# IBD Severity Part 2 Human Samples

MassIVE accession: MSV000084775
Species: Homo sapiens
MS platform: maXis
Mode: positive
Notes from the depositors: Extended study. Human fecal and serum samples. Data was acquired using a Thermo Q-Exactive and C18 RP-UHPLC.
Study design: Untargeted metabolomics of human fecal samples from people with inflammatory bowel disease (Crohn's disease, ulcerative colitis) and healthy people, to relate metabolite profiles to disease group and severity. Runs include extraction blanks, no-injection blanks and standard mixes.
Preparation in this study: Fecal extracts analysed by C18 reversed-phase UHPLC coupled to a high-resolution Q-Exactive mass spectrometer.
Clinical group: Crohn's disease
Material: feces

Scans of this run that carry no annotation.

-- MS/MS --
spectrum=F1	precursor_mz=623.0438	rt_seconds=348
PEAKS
162.1133: 10%
331.9510: 5%
351.9582: 8%
354.9436: 5%
393.9680: 12%
413.9743: 11%
415.9755: 10%
416.9640: 5%
455.9869: 14%
475.9955: 14%
477.9878: 34%
540.0055: 100%
541.0080: 13%
558.0176: 27%

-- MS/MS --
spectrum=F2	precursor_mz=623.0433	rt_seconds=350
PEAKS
274.9329: 4%
331.9557: 9%
393.9685: 16%
395.9690: 5%
413.9769: 14%
415.9753: 11%
455.9879: 13%
475.9938: 19%
477.9899: 34%
478.9907: 5%
540.0070: 100%
541.0092: 13%
558.0147: 26%

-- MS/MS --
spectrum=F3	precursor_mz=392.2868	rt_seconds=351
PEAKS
79.0536: 6%
85.0284: 100%
85.0807: 6%
91.0532: 12%
99.0430: 8%
105.0697: 11%
109.1021: 7%
117.0695: 5%
119.0850: 16%
129.0729: 6%
133.0629: 7%
133.0995: 9%
134.1048: 6%
144.0986: 6%
147.0830: 6%
147.1150: 6%
161.1299: 9%
175.1478: 4%
203.1764: 5%
207.9361: 4%

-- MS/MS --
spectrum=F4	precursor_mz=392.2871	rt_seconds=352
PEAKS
79.0538: 6%
81.0330: 4%
85.0281: 100%
91.0538: 8%
105.0702: 11%
119.0860: 9%
133.0642: 6%
133.1008: 11%
144.1022: 13%
147.1141: 8%
203.1849: 5%

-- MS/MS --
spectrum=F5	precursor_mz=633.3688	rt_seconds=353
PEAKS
85.0297: 77%
121.1028: 82%
124.0220: 51%
130.0873: 63%
131.0893: 86%
148.0950: 49%
183.0661: 75%
183.1228: 70%
274.1143: 100%
287.2619: 44%
303.1278: 47%
456.3041: 72%
457.3338: 44%
470.3244: 60%
595.2647: 46%

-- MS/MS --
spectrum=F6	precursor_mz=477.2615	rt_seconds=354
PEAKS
95.0867: 6%
395.2260: 15%
411.2091: 4%
413.2341: 31%
414.2350: 5%
429.9040: 4%
431.2472: 100%
432.2468: 29%
433.2469: 6%
435.2603: 6%
449.2568: 92%
450.2624: 42%
451.2659: 8%
467.2650: 17%
468.2719: 6%

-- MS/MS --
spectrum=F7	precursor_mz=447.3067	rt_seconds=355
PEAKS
86.0050: 5%
117.0691: 4%
119.0826: 6%
132.0101: 20%
133.0127: 4%
133.1010: 4%
143.0869: 8%
158.1106: 5%
179.1115: 5%
306.2784: 100%
307.2839: 34%

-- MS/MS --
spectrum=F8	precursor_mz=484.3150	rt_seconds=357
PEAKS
135.1197: 5%
357.1708: 8%
357.2794: 10%
362.2607: 5%
375.1783: 7%
421.1865: 5%
431.2548: 8%
432.2426: 6%
437.2637: 100%
438.2654: 37%
439.2746: 7%
449.2563: 5%
449.2785: 8%
455.2664: 5%
466.2992: 6%

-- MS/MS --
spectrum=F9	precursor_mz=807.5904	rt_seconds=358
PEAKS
357.2792: 13%
415.2822: 100%
416.2855: 28%
433.2920: 15%
608.4193: 6%
608.9210: 5%

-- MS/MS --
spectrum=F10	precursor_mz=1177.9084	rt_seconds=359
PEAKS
357.2793: 64%
358.2825: 16%
375.2896: 34%
376.2932: 9%
393.3008: 6%
767.5822: 9%
768.5853: 5%
785.5934: 100%
786.5965: 52%
787.6005: 14%

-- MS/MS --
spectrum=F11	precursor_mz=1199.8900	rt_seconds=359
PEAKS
415.2824: 64%
416.2861: 16%
433.2937: 9%
807.5751: 100%
808.5783: 53%
809.5817: 14%

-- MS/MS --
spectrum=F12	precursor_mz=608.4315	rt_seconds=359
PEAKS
339.2656: 4%
357.2792: 100%
358.2822: 27%
403.2699: 4%
412.2749: 8%
412.7758: 5%
421.2815: 4%
431.2473: 5%
449.2568: 6%
467.2664: 5%
